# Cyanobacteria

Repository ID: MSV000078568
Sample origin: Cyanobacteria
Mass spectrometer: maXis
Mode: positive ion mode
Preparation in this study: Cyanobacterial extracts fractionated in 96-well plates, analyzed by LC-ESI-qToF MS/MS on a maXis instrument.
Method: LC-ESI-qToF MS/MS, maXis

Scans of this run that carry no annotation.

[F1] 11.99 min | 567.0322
strong (>30%): 159.002 227.007 363.014 431.019
medium (5-30%): 229.026 264.292 274.849 291.333 293.024 295.011 296.015 339.368 364.022 364.081 429.429 432.022 465.364 497.504 522.647 533.454 545.072 550.308 563.571 564.537 564.618 565.406 565.471 565.517

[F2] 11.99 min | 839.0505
strong (>30%): 227.005 703.032
medium (5-30%): 159.002 160.011 193.216 229.010 245.154 266.039 273.749 291.221 295.010 307.019 337.007 363.011 367.244 397.389 425.409 431.018 473.704 475.057 495.683 499.026 567.029 568.074 635.035 701.608 771.031 773.846

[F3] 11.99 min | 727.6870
strong (>30%): 685.600 727.678
medium (5-30%): 227.004 249.235 282.016 319.303 320.943 363.013 376.130 388.952 421.044 431.015 446.976 457.459 524.961 556.990 557.596 582.413 592.949 663.180 679.693 684.012 686.603 723.795 724.641 724.850 725.599 725.725

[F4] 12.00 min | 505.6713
strong (>30%): 158.997 171.106 174.991 184.932 200.158 215.961 227.000 229.152 257.030 280.324 300.971 303.296 304.972 317.655 373.306 383.293 406.069 419.375 439.266 455.911 463.249 473.405 502.500 503.444 503.527 503.585 503.966 505.666

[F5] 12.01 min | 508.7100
strong (>30%): 117.107 163.019 190.055 227.058 239.062 243.027 265.950 304.055 320.024 355.210 371.340 372.339 380.242 401.327 442.499 444.985 462.461 464.883 490.769 492.712 493.721 505.802 506.794
medium (5-30%): 439.367 469.554

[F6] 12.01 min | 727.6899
strong (>30%): 685.763 686.775
medium (5-30%): 144.169 149.164 159.040 227.059 295.077 307.037 317.281 321.018 391.042 422.105 454.994 457.122 489.654 494.790 593.126 652.648 689.805 691.594 699.326 711.899 723.833 723.969 725.383 725.716 725.874 725.934

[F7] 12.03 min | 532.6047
strong (>30%): 532.598
medium (5-30%): 159.025 159.070 227.004 270.311 308.971 329.125 333.356 380.453 529.442 529.680 529.956 530.441 530.553 530.656
weak (<5%): 229.006 449.174 454.767 454.903 461.361 487.393 493.219 499.042 499.587 507.402 529.517 529.572 530.510

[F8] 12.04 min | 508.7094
strong (>30%): 508.702
medium (5-30%): 227.006 264.330 492.592 493.596 506.675
weak (<5%): 177.055 199.142 211.046 216.974 260.960 301.236 304.923 327.070 371.256 372.255 405.375 417.347 439.254 440.265 440.464 459.235 464.783 502.273 503.313 505.613 505.659 506.413

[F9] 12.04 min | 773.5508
strong (>30%): 159.002 227.006 363.011 473.183 499.021 567.024 773.540
medium (5-30%): 130.021 254.944 347.225 356.277 357.326 360.338 371.251 412.761 417.111 431.016 432.017 433.025 470.020 473.222 487.345 493.790 501.034 575.043 635.024 770.728 771.665

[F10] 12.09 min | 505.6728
strong (>30%): 182.894 184.884 196.983 226.947 233.187 243.285 252.041 252.883 254.134 256.311 258.029 270.319 285.340 301.213 320.860 371.160 388.853 414.184 423.220 437.235 440.153 440.957 457.271 459.211 487.286 503.274 503.321 503.434

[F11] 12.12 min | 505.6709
strong (>30%): 129.985 135.052 142.057 171.067 225.236 256.304 270.313 284.328 300.986 340.353 368.984 371.168 384.987 394.897 430.905 437.234 439.157 451.228 459.265 464.474 468.420 486.333 502.524 503.277 503.353

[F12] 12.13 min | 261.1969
strong (>30%): 147.085 181.221 195.993 237.108 256.949 259.020 259.136

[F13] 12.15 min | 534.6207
strong (>30%): 226.952 362.933 465.220 471.808 516.466 532.360 532.467 532.540
medium (5-30%): 110.058 135.126 158.961 243.939 263.233 285.336 316.792 320.326 325.809 329.241 397.234 417.235 435.752 448.219 462.945 501.426 518.661 531.282 531.471 532.861

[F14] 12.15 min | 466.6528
strong (>30%): 47.975 158.960 202.116 220.253 226.948 237.117 243.276 262.978 265.963 283.303 327.075 362.916 401.928 430.910 438.232 463.781 464.279 464.325 464.522 464.762

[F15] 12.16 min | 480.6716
strong (>30%): 228.233 229.141 240.268 243.944 254.285 275.047 285.296 344.142 413.314 432.117 441.293 464.513 478.222 478.562 478.777

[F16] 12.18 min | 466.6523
strong (>30%): 134.114 160.970 173.131 199.099 214.254 228.954 229.117 242.278 243.257 256.276 265.964 267.157 272.294 277.176 284.291 314.345 319.062 333.097 334.140 352.901 354.091 371.736 407.937 446.164 463.780 464.278 464.522 464.774

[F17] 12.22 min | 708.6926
strong (>30%): 495.384 551.459 663.613 664.615
medium (5-30%): 439.308 440.315 496.388 497.393 552.463 553.464 607.537 608.539 665.616
weak (<5%): 227.005 431.014 441.311 495.088 642.119 666.617 705.673

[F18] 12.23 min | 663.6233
strong (>30%): 383.231 439.306 441.309 495.383 496.386 552.465 607.537 608.533 661.599
medium (5-30%): 159.000 184.937 227.004 297.211 307.182 327.150 341.342 363.006 392.475 440.309 456.954 497.386 497.427 551.464 553.473 593.961 621.166 660.589 661.536

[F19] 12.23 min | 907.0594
strong (>30%): 227.004 363.012
medium (5-30%): 158.999 162.056 178.794 182.098 243.140 244.223 245.165 249.213 249.306 266.025 325.315 365.018 420.993 431.015 465.452 499.021 556.932 567.023 592.061 635.031 685.614 703.037 771.031 772.033 774.456 903.779

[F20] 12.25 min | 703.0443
strong (>30%): 158.966 226.952 362.926 430.914 495.272 498.906 663.456 701.413
medium (5-30%): 253.073 260.152 294.931 383.148 402.950 431.918 439.207 495.075 499.010 542.695 551.332 566.887 566.965 607.400 633.414 633.509 685.437 686.425 699.485 701.070

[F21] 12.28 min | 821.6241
strong (>30%): 226.952 685.437 686.442
medium (5-30%): 146.103 157.091 158.965 160.111 161.016 163.098 163.124 164.131 366.861 377.197 397.221 447.923 466.380 488.331 510.404 566.963 621.441 624.752 638.470 687.444 742.519 783.255 786.054 801.578 819.581

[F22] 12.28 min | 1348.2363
strong (>30%): 685.440 686.442
medium (5-30%): 121.875 177.092 195.973 226.951 265.958 280.969 294.946 364.946 379.923 430.917 498.905 521.951 635.863 685.569 686.335 686.898 687.454 687.566 689.357 701.442 774.835 781.157 784.682 954.703 956.794 999.292

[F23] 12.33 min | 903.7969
strong (>30%): 226.949 362.923
medium (5-30%): 158.964 228.955 241.174 281.942 294.950 430.200 430.911 470.814 498.903 566.881 595.250 634.874 635.869 638.586 702.856 712.548 718.356 770.853 771.845 772.875 838.837 876.401 885.552 886.565 900.697 901.503

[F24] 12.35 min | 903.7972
strong (>30%): 226.952 362.923
medium (5-30%): 158.963 244.172 393.239 396.327 430.912 434.325 456.821 498.903 531.254 565.444 566.890 593.267 597.258 611.700 631.056 634.881 702.856 704.017 770.849 825.537 827.506 843.328 854.520 885.529 885.572 886.608

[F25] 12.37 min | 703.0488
strong (>30%): 226.950 362.925 430.916
medium (5-30%): 113.067 149.105 158.962 159.961 289.139 291.162 291.200 294.985 358.153 376.311 423.307 431.921 495.261 498.904 551.340 566.883 567.883 567.952 672.333 698.972 699.622 699.974 700.008 701.394 701.547

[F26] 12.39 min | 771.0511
strong (>30%): 227.005 363.014 431.018 499.018
medium (5-30%): 109.106 158.856 159.001 228.011 249.230 378.387 388.981 432.020 497.554 500.029 501.058 561.438 567.024 568.031 635.028 636.028 656.754 685.576 695.018 703.027 727.672 767.895 768.707 768.817

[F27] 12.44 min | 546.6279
strong (>30%): 147.153 181.025 184.934 190.033 215.267 227.006 291.124 298.987 305.272 320.942 359.200 363.012 376.185 460.560 475.361 481.377 482.384 499.891 502.610 510.466 511.438 530.681 536.539 543.508 543.708 544.677
medium (5-30%): 503.369

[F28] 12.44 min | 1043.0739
strong (>30%): 227.004 363.012 431.021 907.032
medium (5-30%): 90.997 147.150 158.999 168.023 228.007 265.207 295.010 299.203 313.245 364.132 390.454 432.003 508.714 534.628 567.022 771.038 805.605 839.034 868.525 907.170 937.566 975.062 977.029 1043.071

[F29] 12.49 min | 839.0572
strong (>30%): 226.951 566.887
medium (5-30%): 158.963 227.957 228.957 270.968 294.934 295.939 362.924 363.927 430.913 431.920 498.905 567.888 634.875 702.862 703.864 756.545 770.854 835.639
weak (<5%): 291.186 343.206 393.228 503.390 568.917 747.340 771.971 775.558

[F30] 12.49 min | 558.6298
strong (>30%): 216.915 226.948 283.311 313.300 352.897
medium (5-30%): 177.091 244.126 270.314 284.905 294.944 318.293 344.173 363.160 391.210 420.882 430.920 453.367 458.394 469.447 493.126 496.415 513.378 515.378 520.504 556.435 556.526 556.864

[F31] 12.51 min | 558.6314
strong (>30%): 558.631
medium (5-30%): 117.061 159.006 160.008 219.025 227.009 230.993 232.180 258.174 352.993 375.869 420.998 458.334 539.657 556.579
weak (<5%): 153.096 216.974 217.097 284.045 289.336 330.930 355.002 357.237 358.329 433.039 491.571 556.694 556.997
